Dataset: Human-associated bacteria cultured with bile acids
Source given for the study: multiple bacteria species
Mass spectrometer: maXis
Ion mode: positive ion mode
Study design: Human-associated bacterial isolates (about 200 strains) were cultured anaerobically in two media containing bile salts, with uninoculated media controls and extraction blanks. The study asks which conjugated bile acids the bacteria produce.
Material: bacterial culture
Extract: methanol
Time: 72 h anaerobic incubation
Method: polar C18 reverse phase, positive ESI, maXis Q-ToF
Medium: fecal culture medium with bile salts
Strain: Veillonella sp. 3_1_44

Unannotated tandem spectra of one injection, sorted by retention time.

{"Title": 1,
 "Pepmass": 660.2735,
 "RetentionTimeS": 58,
 "x": [97.0272, 98.0615, 115.0368, 133.0478, 136.0623, 152.0570, 182.1189, 200.1265, 218.1381, 228.1214, 246.1336, 247.1364, 378.1723, 510.2230],
 "relInt": [138, 38, 135, 86, 95, 107, 73, 230, 92, 138, 999, 171, 140, 43]}

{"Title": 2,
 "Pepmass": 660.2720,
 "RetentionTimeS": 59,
 "x": [97.0271, 112.0503, 200.1260, 210.1107, 211.0603, 218.1399, 228.1221, 246.1324, 247.1353, 264.1451, 350.1797, 378.1748, 379.1839, 642.2440],
 "relInt": [133, 48, 163, 63, 71, 187, 176, 999, 209, 66, 45, 113, 48, 52]}

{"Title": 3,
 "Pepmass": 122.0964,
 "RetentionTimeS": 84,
 "x": [77.0388, 78.9879, 79.0543, 80.0573, 81.9624, 91.0518, 95.0479, 96.0548, 103.0528, 105.0442, 105.0694, 106.0717, 107.0723, 120.0835],
 "relInt": [837, 79, 619, 140, 82, 72, 95, 63, 738, 244, 999, 103, 63, 106]}

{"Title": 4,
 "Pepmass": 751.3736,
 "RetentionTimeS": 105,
 "x": [129.0978, 147.1138, 168.0683, 245.1655, 284.1006, 301.1864, 445.1360, 456.5298, 480.9037, 514.1387, 519.3254, 523.4340, 574.2799, 751.3813],
 "relInt": [133, 218, 128, 120, 197, 555, 186, 146, 157, 197, 120, 120, 120, 999]}

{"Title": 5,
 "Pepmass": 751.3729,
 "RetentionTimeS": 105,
 "x": [86.0596, 189.0900, 301.1883, 336.1637, 424.1262, 451.2061, 454.1571, 456.9565, 470.2742, 487.4246, 522.1577, 528.9832, 624.4370, 751.3761],
 "relInt": [108, 108, 178, 133, 123, 339, 130, 118, 110, 133, 113, 123, 146, 999]}

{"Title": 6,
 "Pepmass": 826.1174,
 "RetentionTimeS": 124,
 "x": [146.0608, 152.0541, 188.0708, 205.0959, 227.0786, 227.1699, 345.1975, 402.7905, 415.9723, 432.1956, 583.0407, 622.0287, 623.0339, 711.1638],
 "relInt": [97, 29, 650, 113, 38, 31, 27, 32, 29, 27, 30, 999, 162, 37]}

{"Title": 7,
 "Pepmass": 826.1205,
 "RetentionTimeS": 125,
 "x": [188.0715, 189.0674, 205.0986, 206.0981, 254.1273, 510.2165, 558.0212, 568.2726, 620.2711, 622.0305, 623.0326, 624.0308, 637.0385, 711.1089],
 "relInt": [287, 61, 152, 49, 26, 26, 28, 26, 26, 999, 174, 49, 30, 25]}

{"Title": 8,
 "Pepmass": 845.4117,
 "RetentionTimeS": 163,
 "x": [86.0961, 183.1499, 184.1527, 188.0730, 211.1451, 318.1315, 318.1805, 415.2332, 416.2367, 484.2458, 729.3743, 743.3665, 743.8754, 845.4153],
 "relInt": [70, 316, 75, 86, 305, 80, 77, 455, 103, 92, 74, 143, 57, 999]}

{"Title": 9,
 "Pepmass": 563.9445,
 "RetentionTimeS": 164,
 "x": [86.0950, 146.0590, 159.0879, 169.1344, 173.1268, 175.1149, 183.1488, 188.0699, 205.0971, 211.1396, 268.1639, 339.1288, 355.7158, 415.2474],
 "relInt": [218, 368, 436, 179, 179, 216, 962, 999, 554, 365, 216, 181, 193, 216]}

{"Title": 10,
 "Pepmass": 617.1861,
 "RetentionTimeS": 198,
 "x": [77.9920, 129.1040, 181.0971, 309.0800, 331.0990, 358.0453, 415.9634, 418.9658, 477.9883, 483.1115, 488.9222, 540.0172, 558.0184, 617.1858],
 "relInt": [71, 202, 64, 124, 377, 76, 110, 67, 158, 82, 70, 259, 126, 999]}

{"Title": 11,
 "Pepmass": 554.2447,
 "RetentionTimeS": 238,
 "x": [168.2129, 344.9442, 368.9896, 424.9504, 432.2506, 489.8179, 500.2276, 518.2283, 520.2435, 526.4947, 536.2330, 537.2369, 538.2345, 554.2461],
 "relInt": [17, 18, 17, 21, 17, 21, 17, 48, 18, 20, 82, 66, 21, 999]}

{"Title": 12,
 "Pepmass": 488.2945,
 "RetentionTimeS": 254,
 "x": [85.0657, 89.0619, 90.9742, 200.9984, 224.9137, 310.9675, 338.8940, 396.9826, 413.2610, 449.2196, 449.3104, 470.2863, 471.2913, 488.2977],
 "relInt": [16, 21, 16, 16, 16, 18, 20, 19, 59, 18, 24, 147, 36, 999]}

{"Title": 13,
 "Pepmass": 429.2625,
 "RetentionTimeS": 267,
 "x": [98.9557, 164.9207, 203.0590, 208.9207, 234.8615, 248.8785, 258.8549, 266.9579, 267.0831, 323.2382, 349.0444, 365.0426, 408.7155, 429.2630],
 "relInt": [90, 98, 85, 77, 83, 85, 104, 87, 102, 83, 87, 96, 83, 999]}

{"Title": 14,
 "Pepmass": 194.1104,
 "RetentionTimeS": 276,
 "x": [78.0448, 79.0522, 98.0616, 98.9879, 107.0483, 124.1096, 134.9945, 135.0184, 135.0430, 136.0426, 137.9660, 149.9588, 150.0891, 160.0127],
 "relInt": [70, 83, 68, 83, 370, 103, 97, 83, 999, 77, 70, 50, 70, 99]}

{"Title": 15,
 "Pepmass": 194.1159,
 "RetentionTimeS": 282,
 "x": [84.9592, 91.0548, 96.9377, 107.0482, 108.0526, 108.9605, 110.0611, 113.9102, 113.9798, 134.8790, 135.0446, 136.0490, 192.1761, 194.1148],
 "relInt": [93, 106, 102, 439, 91, 78, 93, 115, 110, 97, 999, 108, 74, 95]}

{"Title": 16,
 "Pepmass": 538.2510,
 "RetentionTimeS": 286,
 "x": [80.9468, 116.9163, 196.7970, 355.1827, 373.0307, 407.1614, 483.7262, 502.2447, 503.2308, 519.2375, 520.2420, 521.2388, 522.2916, 538.2502],
 "relInt": [59, 57, 62, 57, 66, 59, 62, 145, 105, 66, 305, 127, 67, 999]}

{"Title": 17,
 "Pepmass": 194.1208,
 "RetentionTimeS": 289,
 "x": [104.8929, 105.0355, 105.0683, 107.0478, 108.0504, 121.0593, 135.0440, 136.0465, 154.0758, 163.0581, 179.9684, 192.1007],
 "relInt": [68, 78, 86, 733, 72, 68, 999, 200, 97, 80, 86, 70]}

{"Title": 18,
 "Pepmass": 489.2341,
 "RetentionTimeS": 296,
 "x": [80.9468, 82.9447, 319.2458, 411.2218, 429.2268, 431.2787, 432.2823, 433.2365, 434.2401, 447.2439, 448.2462, 453.2517, 465.2534, 483.2627],
 "relInt": [375, 282, 204, 460, 484, 816, 460, 278, 178, 999, 176, 740, 468, 235]}

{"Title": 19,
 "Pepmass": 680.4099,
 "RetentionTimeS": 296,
 "x": [199.1493, 355.2634, 356.2611, 357.2598, 373.2745, 401.7538, 428.2646, 437.2715, 447.2504, 448.2243, 465.2487, 506.2068, 614.3998, 632.9166],
 "relInt": [68, 999, 358, 70, 171, 93, 150, 164, 104, 70, 94, 68, 103, 106]}

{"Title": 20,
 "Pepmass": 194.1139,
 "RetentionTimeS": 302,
 "x": [97.9920, 107.0478, 131.9288, 132.9556, 135.0425, 135.1036, 136.9991, 146.9631, 149.1080, 150.1025, 154.0155, 194.1168],
 "relInt": [78, 560, 63, 80, 999, 91, 43, 89, 82, 100, 85, 187]}

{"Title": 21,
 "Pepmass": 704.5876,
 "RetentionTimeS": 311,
 "x": [115.0732, 124.9997, 158.9719, 184.0738, 185.0733, 252.0371, 337.0561, 464.9290, 488.2045, 566.1558, 583.0819, 633.3961, 644.0206, 686.5781],
 "relInt": [128, 71, 75, 999, 191, 71, 111, 86, 75, 71, 78, 80, 155, 71]}

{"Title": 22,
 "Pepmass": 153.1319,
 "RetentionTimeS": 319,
 "x": [83.0579, 90.9470, 98.0999, 103.9471, 136.0505],
 "relInt": [442, 540, 999, 655, 475]}

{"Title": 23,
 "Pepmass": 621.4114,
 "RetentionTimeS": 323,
 "x": [226.9553, 289.9310, 331.9460, 333.9489, 351.9499, 393.9720, 415.9716, 433.9817, 455.9961, 475.9933, 477.9846, 540.0050, 558.0146, 621.4147],
 "relInt": [77, 79, 117, 109, 82, 143, 81, 87, 171, 148, 185, 999, 125, 172]}

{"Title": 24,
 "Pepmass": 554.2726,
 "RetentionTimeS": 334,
 "x": [108.9899, 128.9514, 140.0682, 158.9621, 174.9138, 209.0471, 416.2306, 432.8564, 437.1866, 438.1991, 466.9122, 498.1558, 515.1973, 521.2258],
 "relInt": [131, 91, 999, 86, 196, 111, 91, 146, 294, 123, 143, 138, 116, 103]}

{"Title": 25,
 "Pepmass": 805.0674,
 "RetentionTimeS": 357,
 "x": [415.2816, 416.2855, 417.2881, 433.2923, 434.2957],
 "relInt": [999, 207, 23, 170, 35]}

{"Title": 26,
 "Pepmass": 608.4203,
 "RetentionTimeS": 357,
 "x": [215.1745, 243.2112, 275.2017, 339.2695, 357.2776, 358.2848, 359.2870, 394.2595, 412.2733, 431.2421, 449.2527, 450.2604, 467.2668, 608.4267],
 "relInt": [43, 55, 60, 49, 999, 209, 60, 67, 48, 79, 149, 88, 60, 37]}

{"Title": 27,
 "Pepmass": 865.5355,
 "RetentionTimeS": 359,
 "x": [80.9476, 82.9424, 437.2620, 438.2677, 439.2810, 473.2385, 474.1942, 474.2419, 475.2412, 476.2339, 478.2948, 507.3488, 763.7828, 825.5627],
 "relInt": [208, 41, 292, 59, 31, 999, 31, 246, 340, 71, 32, 33, 35, 39]}

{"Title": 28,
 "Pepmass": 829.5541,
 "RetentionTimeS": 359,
 "x": [184.0721, 415.2824, 437.1937, 437.2619, 438.2002, 438.2668, 439.1899, 439.2793, 456.2687, 505.2388, 548.0453, 609.3494, 825.5457, 829.5651],
 "relInt": [102, 77, 348, 999, 83, 363, 34, 53, 29, 30, 30, 34, 61, 103]}

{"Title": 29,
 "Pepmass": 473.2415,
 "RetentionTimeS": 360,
 "x": [80.9468, 82.9456, 217.1424, 247.1651, 255.9965, 413.2341, 415.2790, 416.2881, 429.2430, 431.2445, 437.2697, 438.2598, 461.2821, 473.2382],
 "relInt": [999, 268, 75, 70, 70, 195, 352, 120, 88, 67, 484, 100, 72, 85]}

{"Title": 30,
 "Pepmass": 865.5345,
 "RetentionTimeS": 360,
 "x": [80.9479, 126.0021, 267.1128, 337.2729, 358.2041, 363.1717, 437.2605, 455.2293, 473.2387, 474.2464, 475.2335, 476.2429, 619.2527, 824.1225],
 "relInt": [192, 34, 34, 41, 33, 42, 205, 34, 999, 292, 362, 60, 36, 42]}

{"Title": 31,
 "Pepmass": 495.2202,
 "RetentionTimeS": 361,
 "x": [121.1002, 158.9607, 219.2377, 244.0854, 262.1921, 379.2529, 390.8621, 437.2630, 437.3269, 438.2251, 438.2729, 449.2625, 467.2621, 493.2057],
 "relInt": [63, 83, 57, 75, 68, 78, 54, 999, 67, 72, 181, 60, 63, 60]}

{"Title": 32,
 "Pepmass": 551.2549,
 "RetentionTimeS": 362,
 "x": [121.0261, 218.0905, 413.2528, 415.2831, 420.2581, 435.3287, 437.2672, 438.2636, 439.2698, 455.2825, 491.1966, 505.2554, 506.2555, 546.3195],
 "relInt": [51, 55, 62, 148, 52, 56, 999, 253, 60, 69, 79, 125, 149, 55]}

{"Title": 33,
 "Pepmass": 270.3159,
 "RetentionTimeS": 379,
 "x": [102.1286, 114.0953, 141.0650, 166.1253, 184.2015, 184.8887, 186.2219, 189.1191, 210.1319, 213.1338, 215.0367, 229.0570, 268.1171, 270.3175],
 "relInt": [101, 58, 118, 109, 51, 113, 109, 80, 99, 94, 84, 258, 92, 999]}

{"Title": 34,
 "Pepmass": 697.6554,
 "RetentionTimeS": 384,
 "x": [129.9551, 158.9615, 164.9207, 177.0108, 184.0725, 276.1040, 279.1619, 357.8764, 360.3243, 377.2467, 379.0569, 488.8424, 588.5424, 666.4576],
 "relInt": [75, 186, 58, 61, 999, 61, 68, 56, 312, 89, 56, 57, 60, 76]}

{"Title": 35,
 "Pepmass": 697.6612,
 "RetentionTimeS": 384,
 "x": [125.0017, 158.9661, 184.0728, 201.9527, 224.9495, 226.9553, 253.0930, 264.9433, 360.3256, 361.3291, 362.3240, 450.0815, 498.8273, 501.3252],
 "relInt": [99, 90, 999, 71, 71, 78, 92, 65, 726, 285, 66, 62, 62, 61]}

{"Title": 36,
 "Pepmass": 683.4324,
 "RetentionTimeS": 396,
 "x": [95.0835, 264.2686, 275.1611, 277.2146, 343.1618, 348.3275, 385.2297, 514.8573, 596.1641, 662.6120, 662.6566, 679.4564, 680.4548, 683.4391],
 "relInt": [92, 95, 80, 65, 88, 75, 108, 93, 80, 73, 65, 88, 78, 999]}

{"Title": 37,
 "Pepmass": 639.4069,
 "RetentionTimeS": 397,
 "x": [90.9751, 203.1073, 264.2768, 284.2696, 331.1584, 346.7913, 364.8550, 366.2675, 378.9256, 400.2231, 422.2210, 577.8880, 637.1356, 639.4073],
 "relInt": [76, 62, 72, 90, 76, 59, 66, 67, 109, 59, 69, 110, 93, 999]}

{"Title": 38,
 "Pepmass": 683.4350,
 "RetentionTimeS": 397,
 "x": [90.9757, 137.0948, 206.0564, 264.2677, 282.9551, 298.2629, 336.9218, 341.2094, 411.0871, 437.2076, 501.1546, 563.4586, 580.2348, 683.4344],
 "relInt": [64, 64, 77, 284, 89, 63, 80, 78, 66, 82, 66, 150, 87, 999]}

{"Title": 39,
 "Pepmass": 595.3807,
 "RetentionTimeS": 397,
 "x": [158.9571, 184.8891, 218.0779, 252.2655, 253.8709, 264.2649, 320.8651, 346.7846, 347.7752, 381.1788, 444.8637, 586.3305, 592.3971, 595.3790],
 "relInt": [63, 121, 97, 73, 87, 114, 167, 67, 72, 85, 67, 70, 102, 999]}

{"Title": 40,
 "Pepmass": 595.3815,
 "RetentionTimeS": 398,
 "x": [158.9621, 184.8885, 185.8888, 191.9225, 200.9521, 237.1100, 252.8754, 266.2822, 284.8534, 352.9185, 535.3129, 555.3693, 574.3432, 595.3835],
 "relInt": [85, 184, 211, 91, 154, 95, 115, 101, 87, 122, 105, 79, 105, 999]}

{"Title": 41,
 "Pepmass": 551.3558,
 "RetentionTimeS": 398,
 "x": [83.0856, 155.0187, 165.0839, 199.0943, 250.2506, 264.2684, 278.9741, 282.2762, 283.2773, 296.2895, 418.9929, 466.2448, 548.8376, 551.3561],
 "relInt": [103, 110, 113, 135, 99, 999, 101, 198, 115, 110, 96, 117, 96, 717]}

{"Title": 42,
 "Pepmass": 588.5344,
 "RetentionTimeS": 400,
 "x": [182.8933, 200.9545, 218.9190, 252.8777, 386.1507, 412.1802, 441.2970, 446.1803, 459.9609, 462.2744, 468.2517, 524.2332, 586.4177, 588.5377],
 "relInt": [78, 80, 56, 204, 58, 64, 80, 78, 96, 64, 52, 68, 78, 999]}

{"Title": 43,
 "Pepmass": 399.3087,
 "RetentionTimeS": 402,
 "x": [104.1083, 106.8997, 109.0906, 139.1136, 184.0748, 184.8901, 221.1329, 256.2591, 296.2929, 332.9533, 396.2542, 399.3069],
 "relInt": [52, 43, 70, 56, 93, 49, 53, 47, 66, 81, 36, 999]}

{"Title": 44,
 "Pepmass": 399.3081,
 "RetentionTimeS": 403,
 "x": [86.0973, 99.0421, 128.9547, 163.0172, 184.0722, 185.0716, 264.2686, 370.3955, 396.3160, 397.3199, 399.3071],
 "relInt": [62, 67, 97, 62, 154, 63, 83, 57, 84, 122, 999]}

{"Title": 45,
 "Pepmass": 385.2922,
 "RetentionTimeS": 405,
 "x": [104.1057, 137.0592, 141.0575, 182.8950, 184.0733, 184.8909, 223.0604, 265.2686, 315.1835, 383.2137, 383.2558, 385.2953],
 "relInt": [59, 78, 72, 96, 165, 141, 67, 72, 69, 67, 50, 999]}

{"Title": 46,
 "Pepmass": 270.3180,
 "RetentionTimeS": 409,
 "x": [86.0572, 90.0553, 124.0839, 142.0753, 186.2206, 187.2250, 226.2194, 254.1467, 254.2494, 256.1104, 268.2663, 270.3152],
 "relInt": [57, 57, 55, 47, 351, 54, 70, 64, 52, 61, 61, 999]}

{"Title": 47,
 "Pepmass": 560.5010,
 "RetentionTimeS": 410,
 "x": [82.9404, 128.9521, 242.8483, 252.2475, 266.1524, 319.2213, 360.3260, 389.2935, 413.1819, 490.2985, 533.9641, 558.3055, 558.5925, 560.4999],
 "relInt": [27, 32, 25, 34, 35, 27, 25, 30, 23, 24, 58, 33, 44, 999]}

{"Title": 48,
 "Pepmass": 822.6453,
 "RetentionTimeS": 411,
 "x": [86.0956, 125.0005, 184.0730, 185.0749, 186.0812, 216.9237, 264.2697, 282.2818, 639.6050, 640.6073, 642.5782, 766.5751, 767.5699, 822.6403],
 "relInt": [123, 66, 999, 155, 53, 56, 142, 66, 42, 110, 74, 111, 55, 401]}

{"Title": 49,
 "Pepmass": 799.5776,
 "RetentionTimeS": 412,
 "x": [86.0934, 184.0728, 185.0746, 252.2682, 264.2673, 265.2721, 282.2752, 320.8633, 337.2506, 355.2617, 356.2656, 602.5890, 603.5853, 620.5935],
 "relInt": [80, 999, 44, 54, 292, 64, 57, 49, 33, 260, 77, 60, 36, 64]}

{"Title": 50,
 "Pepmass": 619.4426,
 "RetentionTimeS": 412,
 "x": [80.9478, 104.1088, 335.1867, 347.2030, 393.9727, 413.9774, 456.0003, 457.9790, 477.9900, 540.0084, 558.0140, 560.5049, 616.5864, 619.4402],
 "relInt": [480, 263, 343, 236, 187, 225, 320, 210, 720, 999, 355, 187, 305, 846]}

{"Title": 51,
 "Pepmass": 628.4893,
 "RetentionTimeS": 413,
 "x": [126.0744, 128.0744, 184.2074, 216.9172, 217.0829, 271.0573, 281.0636, 288.9444, 342.2615, 560.3553, 560.5031, 561.5131, 563.4478, 625.3004],
 "relInt": [76, 71, 81, 151, 75, 76, 93, 81, 76, 80, 999, 417, 105, 126]}

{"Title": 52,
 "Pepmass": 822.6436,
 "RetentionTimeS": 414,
 "x": [184.0724, 185.0768, 216.9227, 226.9481, 252.2650, 264.2649, 265.2760, 282.2837, 640.6052, 642.5816, 764.5991, 766.5699, 818.6448, 822.6452],
 "relInt": [738, 100, 74, 98, 95, 181, 138, 83, 81, 110, 67, 120, 73, 999]}

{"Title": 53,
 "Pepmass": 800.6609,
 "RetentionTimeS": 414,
 "x": [86.0947, 184.0727, 185.0761, 252.2704, 253.2742, 264.2685, 265.2695, 282.2805, 602.5906, 603.5899, 620.5875, 621.6058, 782.6547, 783.6656],
 "relInt": [48, 999, 64, 103, 45, 423, 66, 45, 110, 73, 45, 62, 38, 32]}

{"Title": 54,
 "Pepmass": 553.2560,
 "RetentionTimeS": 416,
 "x": [90.9739, 173.0173, 211.0963, 226.9485, 252.1308, 265.2555, 266.2715, 284.1109, 363.1751, 419.1786, 449.2890, 550.6198, 551.6329, 553.2567],
 "relInt": [48, 52, 51, 84, 57, 52, 62, 60, 51, 158, 51, 261, 199, 999]}

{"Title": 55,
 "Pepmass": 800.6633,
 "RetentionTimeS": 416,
 "x": [184.0726, 185.0758, 226.9487, 252.2665, 264.2679, 265.2727, 282.2767, 356.3496, 590.5818, 602.5875, 603.5845, 604.5978, 620.5955, 782.6450],
 "relInt": [999, 53, 54, 187, 809, 165, 87, 67, 70, 161, 82, 88, 109, 57]}

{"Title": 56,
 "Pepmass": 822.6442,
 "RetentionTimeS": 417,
 "x": [104.1077, 184.0714, 185.0735, 226.9552, 252.2674, 264.2702, 265.2650, 282.2781, 336.9313, 628.6027, 642.5849, 646.6083, 766.5701, 822.6440],
 "relInt": [23, 196, 32, 47, 15, 148, 27, 40, 18, 58, 48, 29, 49, 999]}

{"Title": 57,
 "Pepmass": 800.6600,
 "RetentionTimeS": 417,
 "x": [121.1025, 184.0727, 252.2674, 264.2682, 265.2714, 266.2765, 282.2771, 590.5776, 602.5905, 603.5922, 604.6040, 620.5974, 738.5596, 782.6489],
 "relInt": [50, 999, 242, 984, 196, 46, 85, 74, 314, 165, 75, 87, 46, 47]}

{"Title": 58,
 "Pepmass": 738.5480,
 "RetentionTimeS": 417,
 "x": [86.0979, 120.9671, 184.0738, 261.1216, 556.4987, 587.6068, 599.5094, 672.6375, 673.4951, 682.4700, 691.5118, 734.5844, 735.4894, 738.5498],
 "relInt": [44, 79, 297, 37, 40, 39, 37, 54, 57, 42, 78, 42, 77, 999]}

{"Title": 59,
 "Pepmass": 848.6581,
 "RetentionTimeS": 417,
 "x": [83.0850, 86.0978, 104.1057, 124.9993, 184.0726, 185.0753, 437.1881, 574.9870, 670.6172, 782.5745, 792.5784, 794.6058, 795.6097, 848.6580],
 "relInt": [34, 21, 29, 42, 762, 51, 27, 22, 34, 26, 21, 40, 37, 999]}

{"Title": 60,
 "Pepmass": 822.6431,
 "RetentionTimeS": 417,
 "x": [124.9989, 158.9647, 184.0729, 185.0770, 252.2682, 264.2669, 265.2701, 282.2798, 628.6006, 629.6232, 642.5836, 766.5712, 767.5780, 822.6428],
 "relInt": [18, 14, 248, 58, 29, 124, 42, 46, 42, 13, 42, 54, 22, 999]}

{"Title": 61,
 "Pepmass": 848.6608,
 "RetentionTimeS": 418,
 "x": [86.0959, 146.9828, 158.9574, 184.0736, 185.0758, 200.9500, 226.9521, 310.1367, 661.6244, 668.6185, 794.6068, 795.5980, 847.0254, 848.6578],
 "relInt": [60, 35, 35, 704, 81, 37, 28, 27, 46, 34, 51, 37, 26, 999]}

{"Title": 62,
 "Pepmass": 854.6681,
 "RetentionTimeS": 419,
 "x": [184.0709, 200.9563, 226.9508, 242.9390, 310.9242, 378.9113, 446.8962, 670.6186, 671.6126, 794.6098, 795.6161, 850.6647, 851.6674, 854.6660],
 "relInt": [99, 56, 64, 51, 65, 77, 107, 174, 140, 129, 45, 111, 53, 999]}

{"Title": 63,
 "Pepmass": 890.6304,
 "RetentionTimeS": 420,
 "x": [148.9336, 158.9619, 226.9539, 228.9576, 276.1571, 292.9573, 352.9109, 446.8970, 762.5187, 822.6434, 823.6489, 824.6538, 825.6428, 844.6235],
 "relInt": [34, 40, 84, 29, 29, 30, 34, 40, 59, 999, 627, 192, 87, 31]}

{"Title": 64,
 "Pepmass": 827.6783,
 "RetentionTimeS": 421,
 "x": [184.0727, 226.9504, 252.2679, 264.2685, 265.2710, 282.2787, 628.6058, 629.6044, 646.6074, 652.6264, 766.5747, 823.6462, 824.6518, 825.6517],
 "relInt": [783, 48, 100, 527, 73, 113, 151, 49, 49, 68, 49, 999, 461, 134]}
